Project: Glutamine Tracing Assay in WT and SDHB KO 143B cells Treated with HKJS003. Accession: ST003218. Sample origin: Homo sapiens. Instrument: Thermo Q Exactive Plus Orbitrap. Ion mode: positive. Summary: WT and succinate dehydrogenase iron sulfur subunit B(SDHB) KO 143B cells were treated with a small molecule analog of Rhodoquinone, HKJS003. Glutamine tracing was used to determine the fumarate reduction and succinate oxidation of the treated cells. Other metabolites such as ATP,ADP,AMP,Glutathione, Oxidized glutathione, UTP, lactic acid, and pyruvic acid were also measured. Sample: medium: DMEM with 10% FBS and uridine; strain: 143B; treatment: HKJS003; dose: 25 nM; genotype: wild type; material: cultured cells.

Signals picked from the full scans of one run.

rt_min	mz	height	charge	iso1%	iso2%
12.40	210.109	1.2e5	-	-	-
12.40	275.208	9.1e4	-	-	-
12.40	251.135	9.0e4	-	-	-
12.40	244.059	5.4e4	-	-	-
12.40	207.051	4.0e4	-	-	-
12.40	214.099	3.4e4	-	-	-
12.40	105.063	3.1e4	-	-	-
12.42	191.077	3.9e5	-	-	-
12.42	315.188	7.0e4	-	-	-
12.42	154.990	5.4e4	-	-	-
12.42	708.512	5.3e4	-	-	-
12.42	118.082	4.7e4	-	-	-
12.42	108.058	4.0e4	-	-	-
12.42	359.164	3.6e4	-	-	-
12.42	85.065	3.4e4	-	-	-
12.45	129.103	4.0e5	-	-	-
12.45	358.201	2.5e5	-	-	-
12.45	209.075	1.1e5	-	-	-
12.45	89.071	1.0e5	-	-	-
12.45	289.041	5.4e4	-	-	-
12.45	232.170	4.9e4	-	-	-
12.45	399.144	3.5e4	-	-	-
12.45	206.118	3.3e4	-	-	-
12.45	123.092	3.3e4	-	-	-
12.47	148.110	8.3e4	-	-	-
12.47	300.253	2.6e4	-	-	-
12.49	218.186	2.3e5	1	13	-
12.49	203.223	8.6e4	-	-	-
12.49	91.055	8.1e4	-	-	-
12.49	468.183	5.3e4	-	-	-
12.49	382.015	4.9e4	-	-	-
12.49	130.082	4.5e4	-	-	-
12.49	114.055	4.1e4	-	-	-
12.49	245.057	4.1e4	-	-	-
12.49	328.091	3.8e4	-	-	-
12.49	163.123	3.3e4	-	-	-
12.52	367.135	2.7e5	-	-	-
12.52	138.068	2.7e5	-	-	-
12.52	366.041	2.3e5	-	-	-
12.52	304.066	1.2e5	-	-	-
12.52	327.094	1.1e5	-	-	-
12.52	276.072	5.2e4	-	-	-
12.52	363.047	4.3e4	-	-	-
12.52	130.050	3.7e4	-	-	-
12.52	165.091	3.2e4	-	-	-
12.54	255.098	1.6e5	-	-	-
12.54	250.051	9.8e4	-	-	-
12.54	360.033	7.1e4	-	-	-
12.54	388.023	5.9e4	-	-	-
12.54	111.081	4.1e4	-	-	-
12.54	152.100	3.7e4	-	-	-
12.57	385.073	7.3e4	-	-	-
12.57	349.076	7.0e4	-	-	-
12.57	303.214	6.9e4	-	-	-
12.57	267.059	5.6e4	-	-	-
12.57	172.146	4.6e4	-	-	-
12.57	186.124	4.5e4	-	-	-
12.57	196.118	4.0e4	-	-	-
12.59	268.163	4.1e4	-	-	-
12.59	129.055	2.8e4	-	-	-
12.61	124.059	3.6e4	-	-	-
12.64	137.048	7.5e4	-	-	-
12.64	133.099	6.4e4	-	-	-
12.64	237.955	5.0e4	-	-	-
12.64	84.056	4.7e4	-	-	-
12.64	272.186	4.6e4	-	-	-
12.64	216.123	4.0e4	-	-	-
12.64	122.060	3.3e4	-	-	-
12.64	74.090	3.1e4	-	-	-
12.64	164.071	3.1e4	-	-	-
12.64	157.994	3.1e4	-	-	-
12.66	137.060	1.3e5	-	-	-
12.66	137.122	7.1e4	-	-	-
12.66	236.957	7.1e4	-	-	-
12.66	107.086	4.8e4	-	-	-
12.66	196.133	4.6e4	-	-	-
12.66	167.082	4.4e4	-	-	-
12.66	240.143	4.0e4	-	-	-
12.66	197.117	3.5e4	-	-	-
12.66	222.149	3.4e4	-	-	-
12.66	117.067	3.1e4	-	-	-
12.69	137.067	4.0e5	-	-	-
12.69	200.128	4.1e4	-	-	-
12.71	137.062	1.1e5	-	-	-
12.71	133.076	6.4e4	-	-	-
12.71	165.071	5.3e4	-	-	-
12.73	193.123	5.3e4	-	-	-
12.73	163.076	5.3e4	-	-	-
12.73	126.078	4.7e4	-	-	-
12.73	242.907	3.5e4	-	-	-
12.73	181.015	3.0e4	-	-	-
12.76	208.133	5.2e4	-	-	-
12.76	160.984	4.7e4	-	-	-
12.78	151.035	2.5e5	-	-	-
12.78	119.061	5.8e4	-	-	-
12.78	255.232	5.6e4	-	-	-
12.78	165.102	4.3e4	-	-	-
12.78	212.212	3.8e4	-	-	-
12.78	196.170	2.8e4	-	-	-
12.81	94.066	3.1e5	-	-	-
12.81	158.092	1.3e5	-	-	-
12.81	93.057	8.4e4	-	-	-
12.81	137.092	7.5e4	-	-	-
12.81	108.058	4.9e4	-	-	-
12.81	198.149	4.5e4	-	-	-
12.81	436.343	4.2e4	-	-	-
12.81	97.085	4.2e4	-	-	-
12.81	181.134	3.7e4	-	-	-
12.81	272.222	3.6e4	-	-	-
12.81	154.923	3.6e4	-	-	-
12.81	141.066	3.4e4	-	-	-
12.83	139.071	5.1e4	-	-	-
12.83	761.220	4.5e4	-	-	-
12.83	170.154	3.7e4	-	-	-
12.83	111.081	3.5e4	-	-	-
12.85	137.078	2.0e5	-	-	-
12.85	106.087	4.2e4	-	-	-
12.85	239.201	4.1e4	-	-	-
12.85	228.171	3.6e4	-	-	-
12.85	199.170	3.4e4	-	-	-
12.88	163.123	4.4e4	-	-	-
12.88	138.055	4.4e4	-	-	-
12.88	99.045	3.9e4	-	-	-
12.88	137.101	2.8e4	-	-	-
12.90	176.117	2.9e5	1	10	-
12.90	136.064	1.1e5	-	-	-
12.90	179.091	9.4e4	-	-	-
12.90	213.075	6.2e4	-	-	-
12.90	611.185	5.5e4	-	-	-
12.90	172.112	4.6e4	-	-	-
12.90	232.170	4.3e4	-	-	-
12.90	186.185	3.2e4	-	-	-
12.90	100.040	3.0e4	-	-	-
12.93	238.115	9.8e4	-	-	-
12.93	237.081	7.5e4	-	-	-
12.93	137.053	5.7e4	-	-	-
12.93	211.169	5.1e4	-	-	-
12.93	386.207	5.0e4	-	-	-
12.93	124.059	4.5e4	-	-	-
12.93	394.353	4.3e4	-	-	-
12.93	438.379	4.1e4	-	-	-
12.93	160.133	3.8e4	-	-	-
12.93	133.101	3.4e4	-	-	-
12.95	130.098	1.7e5	-	-	-
12.95	235.057	5.0e4	-	-	-
12.95	178.159	4.9e4	-	-	-
12.95	167.082	3.9e4	-	-	-
12.95	283.227	3.2e4	-	-	-
12.95	169.086	3.0e4	-	-	-
12.97	175.111	1.4e5	-	-	-
12.97	317.048	3.5e4	-	-	-
12.97	133.080	3.3e4	-	-	-
13.00	219.109	2.5e5	-	-	-
13.00	219.083	2.4e5	-	-	-
13.00	158.093	1.8e5	-	-	-
13.00	153.077	5.3e4	-	-	-
13.00	102.055	3.7e4	-	-	-
13.00	482.406	3.6e4	-	-	-
13.00	133.105	3.5e4	-	-	-
13.00	164.144	3.1e4	-	-	-
13.00	304.176	3.0e4	-	-	-
13.02	70.066	2.0e5	-	-	-
13.02	126.077	4.9e4	-	-	-
13.02	175.131	4.6e4	-	-	-
13.02	196.126	4.3e4	-	-	-
13.02	259.075	3.8e4	-	-	-
13.02	157.994	3.8e4	-	-	-
13.02	150.078	3.2e4	-	-	-
13.05	175.128	1.2e5	-	-	-
13.05	172.147	3.9e4	-	-	-
13.07	91.055	7.6e4	-	-	-
13.07	88.079	4.3e4	-	-	-
13.07	157.086	4.0e4	-	-	-
13.07	180.067	3.6e4	-	-	-
13.07	126.055	3.3e4	-	-	-
13.07	87.094	3.0e4	-	-	-
13.07	265.216	2.9e4	-	-	-
13.07	78.956	2.8e4	-	-	-
13.09	104.108	2.7e5	-	-	-
13.09	160.097	3.8e4	-	-	-
13.12	74.095	1.4e5	-	-	-
13.12	127.076	4.1e4	-	-	-
13.14	240.143	3.7e4	-	-	-
13.14	96.056	2.9e4	-	-	-
13.17	162.907	3.5e4	-	-	-
13.17	132.056	2.8e4	-	-	-
13.19	143.049	2.8e4	-	-	-
13.22	130.154	6.8e4	-	-	-
13.22	118.082	4.0e4	-	-	-
13.22	93.070	2.8e4	-	-	-
13.22	333.300	2.6e4	-	-	-
13.24	108.058	4.4e4	-	-	-
13.24	178.086	3.4e4	-	-	-
13.26	436.342	3.7e4	-	-	-
13.26	171.157	3.5e4	-	-	-
13.26	242.999	3.1e4	-	-	-
13.29	173.137	3.7e4	-	-	-
13.29	120.091	3.3e4	-	-	-
13.29	198.113	2.9e4	-	-	-
13.29	130.050	2.2e4	-	-	-
